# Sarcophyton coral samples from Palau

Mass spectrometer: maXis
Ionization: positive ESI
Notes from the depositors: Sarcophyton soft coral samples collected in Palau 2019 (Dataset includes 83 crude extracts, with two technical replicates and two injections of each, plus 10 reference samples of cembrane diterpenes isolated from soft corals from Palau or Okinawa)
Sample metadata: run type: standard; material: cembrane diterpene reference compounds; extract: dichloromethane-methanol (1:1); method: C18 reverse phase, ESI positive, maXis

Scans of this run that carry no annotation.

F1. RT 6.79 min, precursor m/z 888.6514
{"peaks": [[888.6473,100],[104.0768,49],[510.3893,42],[482.3556,39],[184.0520,26],[511.3949,11],[870.6393,11],[158.9400,9],[572.3486,9],[520.5117,9],[464.3519,9],[518.4918,8],[483.3549,6],[871.6301,6],[521.5132,5],[562.3489,5],[86.0641,4],[357.2035,4],[105.0787,4],[702.6151,4],[222.0721,4],[872.6575,4],[500.4600,4],[512.3984,4],[492.3835,4],[465.3481,4],[436.3547,3],[544.3261,3]]}

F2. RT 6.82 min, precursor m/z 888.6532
{"peaks": [[888.6486,100],[104.0754,52],[510.3892,37],[482.3558,28],[184.0506,18],[520.5015,14],[483.3611,12],[870.6370,12],[368.0425,11],[502.4969,7],[500.4938,5],[511.3963,5],[521.5116,5],[871.6382,5],[572.3409,4],[544.3163,4],[886.5970,4],[492.3775,4],[587.5644,4],[472.2506,3],[512.3901,3]]}

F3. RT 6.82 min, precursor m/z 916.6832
{"peaks": [[916.6816,100],[510.3883,44],[104.0762,29],[548.5347,21],[511.3949,21],[184.0516,9],[530.5248,8],[492.3783,8],[572.3586,7],[573.3479,6],[549.5512,6],[898.6714,6],[574.7938,5],[644.0173,5],[105.0794,5],[550.5552,5],[368.0380,5],[341.1911,4],[181.0469,4],[624.0515,4],[477.9435,4]]}

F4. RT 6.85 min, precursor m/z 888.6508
{"peaks": [[888.6479,100],[104.0767,59],[184.0500,40],[482.3585,33],[510.3879,22],[520.5059,14],[483.3605,14],[870.6478,9],[368.0374,9],[502.5066,7],[587.5452,6],[518.4941,6],[886.6329,6],[226.9381,6],[512.3965,6],[511.3902,5],[433.3185,5],[544.3233,5],[871.6366,5],[572.3536,5],[234.9533,4],[519.4855,4],[434.3011,4],[339.1754,4],[325.2239,4]]}

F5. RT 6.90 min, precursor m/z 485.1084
{"peaks": [[485.1081,100],[184.0523,5],[261.1403,4]]}

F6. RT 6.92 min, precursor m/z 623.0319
{"peaks": [[623.0323,100],[540.0041,84],[477.9851,32],[558.0150,26],[475.9905,18],[393.9639,16],[455.9825,16],[415.9665,11],[413.9704,11],[541.0062,10],[331.9428,9],[351.9518,5],[457.9767,5],[289.9307,5]]}

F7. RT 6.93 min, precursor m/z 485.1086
{"peaks": [[485.1091,100],[401.1566,2],[184.0512,1],[364.1998,1]]}

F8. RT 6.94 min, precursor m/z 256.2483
{"peaks": [[256.2488,100],[102.0596,14],[88.0436,8],[176.9102,7],[130.9729,6],[130.0966,6],[157.0802,5],[212.2148,5]]}

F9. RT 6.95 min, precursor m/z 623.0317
{"peaks": [[623.0319,100],[540.0040,83],[477.9852,31],[558.0155,23],[475.9892,18],[393.9627,15],[455.9828,14],[413.9711,13],[415.9647,11],[331.9440,10],[541.0073,7],[457.9780,6],[351.9492,5],[289.9291,5]]}

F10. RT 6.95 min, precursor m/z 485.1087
{"peaks": [[485.1082,100],[123.0544,7],[481.2660,7],[220.9158,6],[221.1318,6],[463.2455,6]]}

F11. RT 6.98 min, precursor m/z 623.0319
{"peaks": [[623.0321,100],[540.0040,77],[477.9857,30],[558.0148,25],[475.9884,19],[393.9635,19],[455.9829,14],[413.9708,12],[415.9655,11],[541.0065,9],[331.9442,8],[351.9508,7],[289.9301,5],[457.9797,4],[478.9837,4],[395.9590,4],[269.9229,4]]}

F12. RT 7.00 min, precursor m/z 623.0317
{"peaks": [[623.0319,100],[540.0042,85],[477.9854,30],[558.0153,23],[475.9884,17],[393.9640,17],[455.9827,16],[415.9661,11],[413.9700,11],[331.9437,10],[541.0066,10],[351.9512,6],[457.9788,6],[289.9316,4],[353.9485,4],[478.9825,4]]}

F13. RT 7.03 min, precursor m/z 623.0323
{"peaks": [[623.0323,100],[540.0040,77],[477.9858,29],[558.0152,25],[393.9634,16],[455.9823,15],[475.9893,14],[413.9709,12],[415.9669,10],[541.0055,9],[331.9438,9],[351.9499,7],[289.9298,6],[457.9792,5],[353.9456,4],[478.9836,4]]}

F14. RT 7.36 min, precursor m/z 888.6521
{"peaks": [[888.6547,100],[104.0769,60],[482.3552,30],[510.3895,27],[184.0510,23],[520.5087,12],[511.3927,11],[870.6454,9],[483.3607,8],[572.3420,7],[573.3523,5],[871.6459,5],[521.5057,5],[544.3090,4],[587.5543,3],[86.0641,3],[368.0418,2],[226.9395,2],[546.8548,2],[341.1974,2],[200.9385,2],[502.5010,2],[503.5049,2],[484.3540,2],[546.7675,2],[264.2527,2],[222.0695,2],[519.5077,2]]}

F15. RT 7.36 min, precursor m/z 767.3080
{"peaks": [[767.3029,100],[619.2820,6],[765.5309,6],[193.0617,5]]}

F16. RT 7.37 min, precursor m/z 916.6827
{"peaks": [[916.6800,100],[510.3885,77],[104.0771,71],[572.3458,22],[548.5418,20],[184.0539,19],[511.3856,14],[350.0197,9],[492.3762,8],[898.6667,8],[550.5468,8],[128.9264,7],[899.6777,6],[135.0934,6],[368.0387,5],[185.0523,5],[437.1972,5],[854.5717,4],[914.6730,4],[633.3009,4],[578.8216,4],[512.4008,4]]}

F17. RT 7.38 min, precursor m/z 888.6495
{"peaks": [[888.6541,100],[104.0770,42],[184.0513,38],[510.3899,37],[482.3588,31],[483.3589,10],[511.3937,9],[870.6461,9],[520.5031,9],[572.3432,8],[871.6462,8],[492.3724,6],[105.0791,6],[544.3201,6],[518.4940,5],[521.5093,4],[519.4939,4],[464.3505,4],[158.9406,4],[587.5494,4],[368.0399,4],[154.9840,3],[280.2552,3],[341.1992,3],[702.6220,3],[573.3472,2],[588.5494,2],[350.0282,2]]}

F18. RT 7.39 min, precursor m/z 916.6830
{"peaks": [[916.6809,100],[104.0780,46],[510.3870,41],[184.0515,19],[511.3899,15],[548.5416,14],[549.5395,9],[898.6628,7],[185.0543,6],[573.3596,6],[158.9441,6],[572.3496,6],[899.6724,5],[914.6758,5],[590.3542,4],[128.9278,4],[216.9051,4],[492.3840,4],[531.5419,4],[310.9177,4],[914.6202,4],[530.5275,4],[368.0432,4],[896.6311,3]]}

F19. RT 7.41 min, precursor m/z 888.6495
{"peaks": [[888.6496,100],[104.0763,57],[184.0517,33],[482.3566,30],[510.3885,23],[483.3592,13],[520.5058,12],[511.3930,9],[870.6494,7],[464.3452,5],[544.3156,4],[492.3826,4],[572.3494,4],[871.6693,4],[368.0382,4],[521.5107,3],[154.9855,3],[86.0639,3],[502.4831,3],[587.5444,3],[518.5098,3],[503.5017,3],[350.0316,2],[158.9400,2],[553.1036,2],[484.3618,2],[405.2798,2],[409.3222,2]]}

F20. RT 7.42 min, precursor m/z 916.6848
{"peaks": [[916.6830,100],[104.0758,61],[510.3910,57],[184.0517,29],[548.5424,25],[511.3924,22],[572.3452,12],[898.6796,9],[492.3830,9],[587.5472,8],[530.5265,8],[549.5439,8],[222.0706,7],[914.6638,7],[590.3564,5],[554.2520,5],[86.0643,5],[216.9067,4],[553.2583,4],[915.1057,4],[914.5966,4],[550.5336,4],[899.6644,4]]}

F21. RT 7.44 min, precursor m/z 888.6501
{"peaks": [[888.6522,100],[104.0766,33],[184.0531,33],[482.3585,25],[510.3855,19],[520.5078,13],[511.3965,9],[483.3511,6],[870.6425,6],[105.0787,6],[502.4964,5],[226.9318,5],[572.3510,5],[544.3175,5],[871.6289,5],[521.5118,4],[545.3137,4],[464.3414,4],[492.3743,4],[587.5562,4],[500.4754,3],[124.9743,3],[590.3546,3],[522.5192,3],[465.3409,3],[588.5559,2],[573.3455,2],[185.0563,2]]}

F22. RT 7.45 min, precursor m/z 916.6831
{"peaks": [[916.6826,100],[510.3899,47],[104.0773,38],[548.5371,20],[184.0517,19],[511.3872,9],[898.6743,9],[572.3461,8],[341.1970,7],[492.3796,7],[590.3551,7],[587.5406,6],[899.6920,6],[531.5359,5],[546.5223,5],[549.5421,5],[332.0110,5],[226.9313,4],[573.3632,4],[507.2523,4],[140.0425,4],[914.6617,4],[158.9398,4],[268.9440,4],[368.0396,4],[853.5530,4],[526.7933,4]]}

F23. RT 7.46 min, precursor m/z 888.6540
{"peaks": [[888.6526,100],[104.0767,61],[510.3897,26],[184.0526,26],[482.3574,23],[870.6419,14],[520.5060,11],[483.3616,9],[492.3802,7],[511.3845,6],[572.3429,6],[521.5073,6],[512.3937,4],[553.2458,4],[544.3070,4],[502.4974,3],[464.3454,3],[871.6528,3],[562.3317,3],[587.5447,3],[154.9854,3],[185.0550,3],[503.4943,2],[341.1985,2],[127.1202,2],[226.9325,2],[124.9728,2],[86.0623,2]]}

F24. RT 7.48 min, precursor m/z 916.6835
{"peaks": [[916.6823,100],[104.0761,49],[510.3867,49],[511.3946,31],[184.0519,25],[548.5329,16],[572.3491,8],[899.6694,8],[549.5487,7],[226.9341,7],[492.3714,6],[512.3887,5],[546.5187,5],[105.0782,5],[368.0460,5],[531.5267,4],[530.5303,4],[532.5320,4],[350.0279,4],[914.6509,4],[553.2724,3],[154.9873,3],[522.8537,3],[264.2583,3],[573.3430,3],[913.6340,3],[339.1869,3],[158.9505,3]]}

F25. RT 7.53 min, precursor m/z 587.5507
{"peaks": [[587.5471,100],[558.0177,12],[283.2611,3]]}

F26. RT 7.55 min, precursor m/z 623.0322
{"peaks": [[623.0321,100],[540.0041,95],[477.9848,35],[558.0149,30],[393.9630,20],[475.9890,19],[455.9827,17],[413.9692,15],[415.9662,13],[541.0054,11],[331.9442,10],[351.9497,6],[289.9295,6],[353.9474,5],[457.9777,5],[478.9803,4],[290.9141,4],[125.9638,4],[395.9590,4]]}

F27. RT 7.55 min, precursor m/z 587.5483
{"peaks": [[587.5470,100],[558.0146,15],[336.8623,7],[271.0998,6],[559.0362,4],[504.2728,4]]}

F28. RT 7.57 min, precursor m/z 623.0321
{"peaks": [[623.0316,100],[540.0042,80],[477.9847,29],[558.0148,23],[393.9639,18],[475.9895,17],[455.9824,15],[415.9670,10],[413.9708,10],[331.9438,9],[541.0062,8],[351.9498,7],[457.9786,5],[289.9296,4],[478.9837,4],[353.9455,4],[559.0179,4]]}

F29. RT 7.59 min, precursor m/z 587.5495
{"peaks": [[587.5484,100],[558.0193,9],[262.9094,7],[586.0461,6],[441.3108,3],[266.9732,3]]}

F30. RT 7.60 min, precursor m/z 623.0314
{"peaks": [[623.0319,100],[540.0035,89],[477.9849,31],[558.0153,28],[393.9625,21],[475.9892,18],[455.9827,18],[413.9709,12],[415.9668,12],[541.0063,11],[331.9427,11],[351.9511,8],[289.9294,6],[457.9770,5],[353.9469,4],[287.9341,4],[373.9566,4],[269.9213,4],[478.9867,4],[290.9154,4],[329.9479,4],[291.9253,4]]}

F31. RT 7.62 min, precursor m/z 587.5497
{"peaks": [[587.5471,100],[558.0165,14],[586.0414,6],[483.2162,3],[584.3836,3],[296.8935,3]]}

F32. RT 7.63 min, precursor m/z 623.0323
{"peaks": [[623.0321,100],[540.0043,84],[477.9847,31],[558.0142,26],[475.9896,19],[455.9821,17],[393.9631,17],[415.9657,12],[541.0054,11],[413.9702,11],[331.9441,10],[351.9510,8],[289.9305,6],[457.9778,4],[395.9589,4],[353.9471,4],[478.9819,4],[333.9391,4]]}

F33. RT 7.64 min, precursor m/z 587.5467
{"peaks": [[587.5467,100],[558.0114,7],[243.0862,6],[586.0393,5],[511.2114,3],[488.8151,3],[339.2762,3],[271.0920,3],[339.1801,3],[543.2261,3]]}

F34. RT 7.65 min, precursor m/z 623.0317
{"peaks": [[623.0319,100],[540.0039,82],[477.9852,28],[558.0156,27],[393.9637,19],[475.9885,18],[455.9819,15],[413.9698,12],[415.9670,11],[541.0064,10],[331.9423,9],[457.9793,7],[351.9507,7],[289.9301,5],[373.9559,4],[353.9461,4],[395.9574,4]]}

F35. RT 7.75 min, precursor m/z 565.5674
{"peaks": [[282.2649,100],[310.3000,86],[562.3699,51],[299.2919,25],[283.2676,22],[311.3046,20],[562.8664,20],[327.3228,18],[281.2779,13],[563.3729,10],[309.3144,9],[565.5719,8],[158.9394,7],[563.8813,5],[172.9934,5],[267.0274,5],[298.8820,5],[301.1950,5]]}

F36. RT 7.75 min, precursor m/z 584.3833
{"peaks": [[584.3798,100],[558.0198,5],[262.9101,4],[90.9449,4],[121.0738,3],[144.0541,3],[581.2701,3],[312.8340,2],[235.1130,2],[378.8640,2],[177.0904,2],[581.3765,2],[359.1979,2]]}

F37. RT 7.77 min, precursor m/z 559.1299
{"peaks": [[559.1286,100],[90.9448,2],[158.9402,1],[262.2381,1],[184.8649,1],[288.9062,1]]}

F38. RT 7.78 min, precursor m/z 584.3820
{"peaks": [[584.3800,100],[558.0117,66],[451.7682,22],[582.3829,21],[415.9970,21],[310.8269,20],[200.9348,20],[90.9479,18]]}

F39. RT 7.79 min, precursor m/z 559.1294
{"peaks": [[559.1294,100],[355.0611,1],[356.0557,1],[301.0453,1],[225.0438,1],[300.0464,1]]}

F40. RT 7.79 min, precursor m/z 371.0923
{"peaks": [[284.9949,100],[266.9822,43],[299.0488,27],[268.9664,25],[285.9965,19],[267.9848,16],[286.9934,15],[149.0199,12],[281.0391,12],[73.0098,9],[283.0187,9],[355.0568,8],[250.9527,6],[269.9611,6],[124.0583,6],[300.0620,6],[369.1921,5],[369.4225,5],[147.0372,4],[303.0060,4],[357.0356,4],[284.0217,4],[248.9762,4],[247.9148,4],[237.0917,4],[282.0392,3],[305.0055,3]]}

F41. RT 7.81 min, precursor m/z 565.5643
{"peaks": [[282.2667,100],[310.2996,83],[327.3267,34],[309.3168,28],[563.1191,26],[311.2995,23],[299.2938,23],[283.2680,22],[184.8665,17],[562.1344,15],[562.8663,14],[562.3621,12],[281.2820,10],[226.9398,10],[53.0658,10],[563.3790,9],[565.5611,8],[300.2964,7],[167.9158,5]]}

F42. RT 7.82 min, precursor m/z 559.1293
{"peaks": [[559.1302,100],[184.8695,2],[224.0432,2],[390.0308,1]]}

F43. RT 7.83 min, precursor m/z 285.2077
{"peaks": [[88.0438,100],[213.1432,67],[93.0390,61],[121.0736,61],[81.0370,59],[131.0582,59],[130.0907,56],[202.8574,51],[109.0716,49],[119.0545,49],[257.2131,48],[102.0616,43],[161.1084,41],[117.0401,41],[158.1302,41],[159.0943,41],[197.1118,40]]}

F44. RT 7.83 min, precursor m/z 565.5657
{"peaks": [[310.2998,100],[282.2661,90],[309.3149,28],[283.2696,25],[299.2952,24],[311.3026,21],[281.2812,21],[327.3305,10],[563.1317,7],[562.8677,6],[300.3004,6],[184.8684,5]]}

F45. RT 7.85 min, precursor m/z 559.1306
{"peaks": [[559.1302,100],[221.0579,5],[121.0334,5],[557.3082,4],[557.3663,3]]}

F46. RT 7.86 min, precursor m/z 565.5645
{"peaks": [[282.2666,100],[310.2987,89],[327.3252,39],[311.2994,23],[299.2933,22],[281.2823,13],[565.5689,10],[309.3119,10],[283.2688,7],[563.3226,5],[328.3315,5],[226.9376,5],[300.2945,5],[264.2670,4]]}

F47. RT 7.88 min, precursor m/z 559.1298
{"peaks": [[559.1281,100],[90.9447,11],[158.9386,6],[288.9158,5]]}

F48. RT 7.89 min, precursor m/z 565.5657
{"peaks": [[310.2995,100],[282.2654,76],[309.3163,25],[311.2986,21],[299.2924,20],[281.2820,19],[327.3246,17],[283.2695,12],[300.2931,11],[226.9333,11],[184.8689,7],[563.3823,5],[563.1447,5],[203.0438,4],[288.8372,4],[95.0518,4]]}

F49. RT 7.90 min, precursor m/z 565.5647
{"peaks": [[310.2987,100],[282.2660,95],[281.2813,23],[299.2952,23],[283.2692,21],[327.3261,19],[309.3149,18],[311.2994,15],[565.5712,11],[328.3286,9],[184.8651,8],[563.1187,7],[383.2103,6],[300.2997,6],[80.9139,5],[226.9312,5],[232.0982,5],[158.9388,5],[562.1329,4]]}

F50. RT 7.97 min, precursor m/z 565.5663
{"peaks": [[282.2646,100],[310.2987,92],[299.2954,23],[309.3129,19],[327.3255,18],[311.3031,17],[226.9358,13],[281.2833,12],[283.2670,11],[565.5628,9],[328.3242,6],[294.8744,5],[264.2624,4]]}

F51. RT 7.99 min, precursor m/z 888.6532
{"peaks": [[888.6519,100],[104.0765,43],[482.3558,30],[510.3889,23],[184.0522,20],[870.6339,9],[483.3639,9],[511.3976,9],[520.5096,8],[871.6458,7],[544.3133,4],[521.5050,3],[325.1923,3],[587.5507,2],[492.3838,2],[701.6129,2],[226.9314,2],[493.3763,2],[572.3484,2],[185.0558,2],[885.7165,2],[502.4974,2],[464.3517,2],[484.3675,2],[512.3950,2],[590.3468,2],[405.2730,2],[124.9696,2]]}
